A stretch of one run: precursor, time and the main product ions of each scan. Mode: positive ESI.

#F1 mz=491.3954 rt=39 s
491.3900 | 100 / 473.3676 | 17 / 431.3307 | 7 / 431.3065 | 10 / 431.2401 | 10 / 413.3041 | 5 / 409.1658 | 15 / 395.2262 | 8 / 392.2770 | 8 / 392.2588 | 11 / 392.2401 | 4 / 376.2612 | 6 / 374.2443 | 11 / 308.1913 | 16 / 211.0922 | 4 / 177.1295 | 5 / 116.1441 | 30 / 102.1305 | 6

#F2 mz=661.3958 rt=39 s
661.3908 | 40 / 601.2783 | 2 / 601.2430 | 2 / 437.1927 | 8 / 376.2610 | 10 / 286.1429 | 100 / 201.0540 | 12

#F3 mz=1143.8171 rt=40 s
768.5338 | 87 / 751.5029 | 32 / 393.2850 | 100 / 376.2588 | 66

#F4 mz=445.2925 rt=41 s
445.2936 | 100 / 427.3195 | 2 / 427.2890 | 5 / 399.2807 | 3 / 385.1117 | 3 / 271.2060 | 29 / 253.1939 | 19 / 225.1647 | 2 / 224.1482 | 2 / 197.0823 | 2 / 171.1156 | 2 / 159.1169 | 2 / 157.1050 | 4 / 147.1223 | 2 / 145.0995 | 2 / 133.0994 | 2 / 121.1051 | 2 / 59.0629 | 10

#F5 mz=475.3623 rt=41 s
475.3620 | 100 / 376.2590 | 71 / 302.1849 | 3 / 293.1843 | 2 / 100.1136 | 7 / 59.0634 | 2

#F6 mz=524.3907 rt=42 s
507.3671 | 77 / 489.3585 | 100 / 471.3605 | 7 / 471.3373 | 25 / 453.3417 | 16 / 359.2306 | 8 / 327.2373 | 7 / 317.2613 | 8 / 301.2897 | 9 / 251.2074 | 6 / 249.1910 | 7 / 249.1784 | 16 / 247.1687 | 18 / 223.1725 | 10 / 205.1574 | 9 / 201.1637 | 7 / 184.0699 | 7 / 163.1513 | 6

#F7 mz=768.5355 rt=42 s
768.5326 | 23 / 751.5063 | 9 / 393.2851 | 54 / 376.2589 | 100

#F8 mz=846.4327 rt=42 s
846.4383 | 27 / 432.2354 | 36 / 431.1968 | 4 / 415.2111 | 100 / 397.2002 | 3 / 295.1225 | 4 / 281.1399 | 5 / 135.0821 | 4 / 119.0866 | 8

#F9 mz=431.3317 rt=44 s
413.3042 | 46 / 395.2920 | 100 / 377.2843 | 21 / 367.2971 | 22 / 317.2452 | 4 / 297.2220 | 8 / 271.2056 | 3 / 269.1901 | 11 / 215.1425 | 4 / 201.1641 | 3 / 177.1273 | 12 / 175.1123 | 3 / 161.1314 | 3 / 159.1165 | 3 / 149.0948 | 3 / 145.1015 | 3 / 133.1019 | 3 / 97.0653 | 5

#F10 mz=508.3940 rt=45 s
491.3728 | 36 / 490.3607 | 4 / 473.3606 | 100 / 455.3482 | 29 / 437.3400 | 19 / 379.2808 | 5 / 377.2697 | 10 / 363.2521 | 4 / 343.2622 | 4 / 340.2513 | 6 / 267.1944 | 4 / 251.2026 | 4 / 249.1833 | 20 / 223.1677 | 21 / 205.1609 | 9 / 187.1493 | 4 / 163.1474 | 8 / 149.0976 | 4

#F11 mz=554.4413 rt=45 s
554.4338 | 47 / 537.4091 | 20 / 536.4160 | 6 / 536.3899 | 5 / 519.4028 | 100 / 501.3903 | 35 / 494.2351 | 4 / 494.1860 | 5 / 483.3768 | 9 / 465.3860 | 4 / 465.3546 | 5 / 405.2982 | 6 / 391.2859 | 4 / 371.0905 | 4 / 369.2731 | 9 / 345.2850 | 5 / 223.1696 | 8 / 205.1592 | 6

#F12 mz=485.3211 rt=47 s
485.3240 | 100 / 468.3797 | 3 / 468.3590 | 3 / 467.3708 | 10 / 450.3687 | 9 / 449.3622 | 5 / 432.3492 | 8 / 432.3207 | 1 / 423.3384 | 1 / 414.3400 | 4 / 413.3427 | 1 / 404.3591 | 2 / 396.3276 | 1 / 390.3406 | 3 / 305.2453 | 1 / 291.2349 | 1 / 279.2314 | 3 / 262.1572 | 2

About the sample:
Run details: run type: pooled QC
Study: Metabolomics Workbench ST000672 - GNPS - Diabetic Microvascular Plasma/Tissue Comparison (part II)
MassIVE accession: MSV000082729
